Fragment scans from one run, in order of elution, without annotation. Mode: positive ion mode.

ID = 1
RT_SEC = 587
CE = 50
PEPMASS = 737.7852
         m/z         Int.
-------------------------
    157.1334            5
    261.0877          100
    262.0906            7
END

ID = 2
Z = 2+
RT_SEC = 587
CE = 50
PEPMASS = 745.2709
         m/z         Int.
-------------------------
    247.0910           16
    261.0880          100
    277.0616           55
    507.1757           23
    543.3495           12
   1066.5555           17
END

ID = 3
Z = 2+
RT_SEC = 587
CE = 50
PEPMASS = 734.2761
         m/z         Int.
-------------------------
    239.1059          100
    240.1063            8
    277.0538           58
    278.0509            7
    360.7693            7
    424.6867            7
    515.1490           64
    516.1536           20
    634.6807            7
    723.3774            7
    888.8345            7
   1227.2015            8
END

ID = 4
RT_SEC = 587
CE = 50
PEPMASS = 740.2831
         m/z         Int.
-------------------------
    113.0619            4
    157.1339            7
    203.1606            4
    218.8062            4
    250.7177            5
    261.0880          100
    262.0903           58
    263.0850           37
    264.0864           17
    395.2643            4
    498.2634            4
    546.3417            4
END

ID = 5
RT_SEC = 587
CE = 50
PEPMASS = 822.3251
         m/z         Int.
-------------------------
    386.8719          100
    391.1803           90
    493.0735           91
END

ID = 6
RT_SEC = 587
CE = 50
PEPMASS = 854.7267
         m/z         Int.
-------------------------
     90.0148           23
    131.1190           16
    212.2412           16
    239.1056          100
    277.0602           62
    279.0580           16
    498.1528           26
    557.1647           24
    616.1756           37
END

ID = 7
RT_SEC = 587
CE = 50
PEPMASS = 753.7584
         m/z         Int.
-------------------------
    277.0606          100
    278.0634            6
    295.0646            4
    515.1508           17
END

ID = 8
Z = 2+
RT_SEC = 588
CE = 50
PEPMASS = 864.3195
         m/z         Int.
-------------------------
    181.8378           11
    219.3787           12
    227.3717           13
    248.1565           11
    261.0881          100
    277.0623           53
    291.1021           15
    298.9245           14
    765.4783           13
   1055.6145           13
END

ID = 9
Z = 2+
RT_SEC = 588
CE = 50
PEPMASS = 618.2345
         m/z         Int.
-------------------------
    261.0878          100
    277.1528           26
    512.2230           28
    855.1205           32
    992.1229           34
    992.3995           38
END

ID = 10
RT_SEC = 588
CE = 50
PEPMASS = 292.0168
         m/z         Int.
-------------------------
     94.0852           91
    228.1709           96
    262.0092           97
    266.9695          100
END

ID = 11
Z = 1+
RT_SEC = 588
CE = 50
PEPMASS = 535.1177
         m/z         Int.
-------------------------
    200.8632            8
    296.0247           45
    297.0212           52
    298.0224          100
END

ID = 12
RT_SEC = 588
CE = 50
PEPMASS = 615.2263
         m/z         Int.
-------------------------
    140.9615           78
    176.1331           83
    196.0398           87
    458.2121          100
END

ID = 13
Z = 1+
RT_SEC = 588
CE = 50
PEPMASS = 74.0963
         m/z         Int.
-------------------------
     46.0651           12
     74.0964          100
END

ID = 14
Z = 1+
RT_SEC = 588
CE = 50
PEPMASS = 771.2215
         m/z         Int.
-------------------------
    103.0736            9
    293.0092           10
    295.0258          100
    480.0779            8
    533.1275           28
    609.4559           10
END

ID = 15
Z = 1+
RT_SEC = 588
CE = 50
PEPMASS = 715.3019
         m/z         Int.
-------------------------
     99.2042           22
    123.8373           19
    152.7929           19
    163.6333           21
    173.3532           19
    199.6743           18
    228.4202           23
    239.1062          100
    241.1043           40
END

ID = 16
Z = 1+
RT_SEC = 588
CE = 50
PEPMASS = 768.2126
         m/z         Int.
-------------------------
     87.5075           98
    139.6198          100
    219.4762           98
END

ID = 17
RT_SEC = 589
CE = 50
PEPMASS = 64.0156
         m/z         Int.
-------------------------
     45.3146           96
     53.1918          100
END

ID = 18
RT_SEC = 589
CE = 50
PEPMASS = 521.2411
         m/z         Int.
-------------------------
     73.9671            2
    108.9139            2
    261.0884            7
    283.0696          100
END

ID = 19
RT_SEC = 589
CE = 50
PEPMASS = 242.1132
         m/z         Int.
-------------------------
     56.0532           46
     70.0648           45
     71.0685           46
     88.0756           76
     89.0790           52
     94.9527           57
    131.1191           51
    132.1215          100
    223.7409           46
END

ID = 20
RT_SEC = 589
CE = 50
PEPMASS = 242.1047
         m/z         Int.
-------------------------
     75.0359           10
    132.1217           18
    148.0539           11
    242.1063          100
END

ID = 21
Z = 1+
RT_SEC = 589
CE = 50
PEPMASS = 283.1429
         m/z         Int.
-------------------------
     61.8958           11
    230.7283           12
    240.1093           46
    241.1028          100
END

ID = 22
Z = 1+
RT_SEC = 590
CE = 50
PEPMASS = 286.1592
         m/z         Int.
-------------------------
     51.3845           66
     55.3893           67
     65.4195           65
     95.5115           71
    101.8133           69
    102.9104           72
    111.5108           63
    115.2921           65
    138.4299           93
    241.1033           68
    242.1074          100
END

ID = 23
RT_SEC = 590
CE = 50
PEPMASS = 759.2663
         m/z         Int.
-------------------------
     94.7725            7
    126.0126            7
    137.4628            7
    283.0697          100
END

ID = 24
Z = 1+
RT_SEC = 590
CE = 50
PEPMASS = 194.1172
         m/z         Int.
-------------------------
     44.9861            6
     58.0651           34
    107.0495           27
    135.0440          100
    194.1175           65
END

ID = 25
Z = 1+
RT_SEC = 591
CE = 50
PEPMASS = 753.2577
         m/z         Int.
-------------------------
     87.7417           99
     94.3605           89
    153.6121           94
    207.4505          100
    242.2757          100
    383.9075           95
END

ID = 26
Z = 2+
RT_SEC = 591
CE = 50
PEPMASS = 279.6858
         m/z         Int.
-------------------------
     70.0650           21
     83.7684           11
     84.0396           12
     84.0809           36
     87.8841           12
    107.9492           15
    120.0800           22
    183.1490           31
    206.1524           36
    267.0901           12
    279.6865          100
END

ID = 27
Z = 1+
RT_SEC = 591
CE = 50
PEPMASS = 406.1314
         m/z         Int.
-------------------------
     55.0236           21
     67.9549           26
    232.9075           27
    323.1541           22
    391.4764           21
    406.1312          100
END

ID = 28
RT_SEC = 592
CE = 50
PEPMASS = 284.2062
         m/z         Int.
-------------------------
     80.9204           11
     86.9992           13
    131.1178           25
    239.1057          100
    240.1091           49
    271.8941           13
END

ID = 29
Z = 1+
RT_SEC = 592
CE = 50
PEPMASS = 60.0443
         m/z         Int.
-------------------------
     40.6828            1
     42.0338            3
     43.0178           34
     60.0443          100
END

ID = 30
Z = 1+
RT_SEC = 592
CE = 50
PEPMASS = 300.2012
         m/z         Int.
-------------------------
     56.1981           96
     58.7096           88
     88.7511           92
    118.7593          100
    260.4141           98
END

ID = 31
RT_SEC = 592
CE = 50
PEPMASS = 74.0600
         m/z         Int.
-------------------------
     46.0650          100
END

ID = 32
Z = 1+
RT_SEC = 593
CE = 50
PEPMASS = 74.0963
         m/z         Int.
-------------------------
     46.0651           11
     74.0964          100
END

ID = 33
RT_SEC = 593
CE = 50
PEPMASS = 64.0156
         m/z         Int.
-------------------------
     49.7671          100
     51.3743           95
END

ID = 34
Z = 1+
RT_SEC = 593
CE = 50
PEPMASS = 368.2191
         m/z         Int.
-------------------------
     50.3929           81
     50.6122           73
     62.8967           75
     76.2246           82
    109.8000           86
    142.7251           71
    165.5530           79
    217.8914          100
    355.0483           80
END

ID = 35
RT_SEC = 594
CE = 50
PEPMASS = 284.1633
         m/z         Int.
-------------------------
     74.4628           48
     80.4101           39
     84.3140           41
     91.7639           42
     95.7908           44
    127.7574           47
    135.8961           47
    182.3105           48
    212.5595           46
    239.1061          100
END

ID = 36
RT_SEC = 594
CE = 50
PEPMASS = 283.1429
         m/z         Int.
-------------------------
     76.0862            9
    131.1185           12
    239.1060          100
END

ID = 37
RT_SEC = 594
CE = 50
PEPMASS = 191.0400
         m/z         Int.
-------------------------
     43.1162           42
     45.3207           47
     62.5278           45
     70.6307           43
     97.3358           51
    118.3610           42
    138.3606           45
    162.2465           44
    191.0401          100
END

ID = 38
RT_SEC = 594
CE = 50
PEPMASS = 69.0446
         m/z         Int.
-------------------------
     50.9055           10
     51.7659           10
     67.4160            9
     69.0446          100
END

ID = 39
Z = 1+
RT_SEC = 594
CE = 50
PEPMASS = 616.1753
         m/z         Int.
-------------------------
    497.1376           40
    498.1497           93
    557.1596           99
    616.1792          100
END

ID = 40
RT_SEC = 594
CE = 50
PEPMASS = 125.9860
         m/z         Int.
-------------------------
     84.9601           22
    108.0353           16
    108.0440          100
END

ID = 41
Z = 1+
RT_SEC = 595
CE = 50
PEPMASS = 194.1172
         m/z         Int.
-------------------------
     58.0650           33
     72.0936            6
    107.0493           19
    109.9972            5
    125.9053            7
    135.0438          100
    194.1173           66
END

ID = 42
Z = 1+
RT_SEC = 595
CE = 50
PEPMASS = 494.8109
         m/z         Int.
-------------------------
     68.6407           95
     71.7197           91
    128.5221           92
    135.0106           99
    136.9709          100
END

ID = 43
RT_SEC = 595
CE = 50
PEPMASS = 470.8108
         m/z         Int.
-------------------------
     52.1997          100
     60.9864           94
    106.9369           86
    324.7148           90
END

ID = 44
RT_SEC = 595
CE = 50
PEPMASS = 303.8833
         m/z         Int.
-------------------------
     58.0650           40
     91.0541          100
    212.2376           23
END

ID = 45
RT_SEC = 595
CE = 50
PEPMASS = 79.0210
         m/z         Int.
-------------------------
     63.9978           19
     79.0212          100
END

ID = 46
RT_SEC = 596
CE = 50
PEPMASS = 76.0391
         m/z         Int.
-------------------------
     46.0495           27
     48.7418           32
     57.9696           31
     63.5618           27
     76.0394          100
END

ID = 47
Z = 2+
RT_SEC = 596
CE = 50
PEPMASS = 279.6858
         m/z         Int.
-------------------------
     70.1098           23
     84.0805           37
     93.2923           23
    119.5300           21
    181.3560           22
    206.1526           56
    279.6855          100
    306.2193           33
    447.5318           33
END

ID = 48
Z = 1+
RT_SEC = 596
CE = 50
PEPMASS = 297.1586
         m/z         Int.
-------------------------
     59.0606          100
    112.1123           48
    119.0079           31
    168.0843           31
    189.1229           37
    294.3155           33
END

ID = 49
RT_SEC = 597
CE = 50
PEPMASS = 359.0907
         m/z         Int.
-------------------------
    173.0295            7
    191.0404          100
    291.9768            5
    343.4917            6
END

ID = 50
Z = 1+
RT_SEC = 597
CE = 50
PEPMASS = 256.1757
         m/z         Int.
-------------------------
     54.1939           91
     66.9579           93
     70.4053          100
    105.2555           90
    105.2649           92
    167.3635           96
END

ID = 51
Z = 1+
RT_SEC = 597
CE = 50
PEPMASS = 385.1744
         m/z         Int.
-------------------------
     55.5245           24
     65.4404           23
     65.4450           22
     84.0441           25
    137.7109           26
    166.7576           24
    232.2761           22
    239.1063          100
END

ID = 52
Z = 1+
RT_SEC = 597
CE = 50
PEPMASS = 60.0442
         m/z         Int.
-------------------------
     42.0338            1
     43.0178           35
     60.0443          100
END

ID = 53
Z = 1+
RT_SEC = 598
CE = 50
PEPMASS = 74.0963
         m/z         Int.
-------------------------
     46.0650           11
     74.0963          100
END

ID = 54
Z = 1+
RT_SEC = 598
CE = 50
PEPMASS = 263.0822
         m/z         Int.
-------------------------
     56.2752           55
     99.5941           67
    119.5542           78
    139.2987           62
    151.3054           58
    263.0850          100
END

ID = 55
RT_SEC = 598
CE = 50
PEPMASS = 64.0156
         m/z         Int.
-------------------------
     46.9492           97
     55.5618           98
     55.9805          100
END

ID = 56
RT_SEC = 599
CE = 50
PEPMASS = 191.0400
         m/z         Int.
-------------------------
     62.9817           12
     77.9941            9
    173.0293           26
    191.0398          100
END

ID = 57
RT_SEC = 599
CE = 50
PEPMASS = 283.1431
         m/z         Int.
-------------------------
     89.0591           53
    153.0629           29
    239.1064          100
END

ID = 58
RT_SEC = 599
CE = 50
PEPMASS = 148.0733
         m/z         Int.
-------------------------
     56.0495            2
     57.0527            3
     84.0442           39
     85.0476          100
    102.0747            3
    130.0500            4
    131.0534           52
END

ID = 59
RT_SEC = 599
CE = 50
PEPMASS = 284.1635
         m/z         Int.
-------------------------
     99.8261          100
    123.2178           96
END

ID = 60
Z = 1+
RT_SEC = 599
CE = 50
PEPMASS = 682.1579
         m/z         Int.
-------------------------
     95.1051           54
    161.1510           59
    173.0303           63
    191.0399          100
    245.9440           77
    246.9544           60
    251.1963           51
    301.9562           96
    318.9829           66
    388.9700           51
    391.0272           93
END

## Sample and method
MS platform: Thermo Orbitrap Exploris 240
Run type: pooled QC
This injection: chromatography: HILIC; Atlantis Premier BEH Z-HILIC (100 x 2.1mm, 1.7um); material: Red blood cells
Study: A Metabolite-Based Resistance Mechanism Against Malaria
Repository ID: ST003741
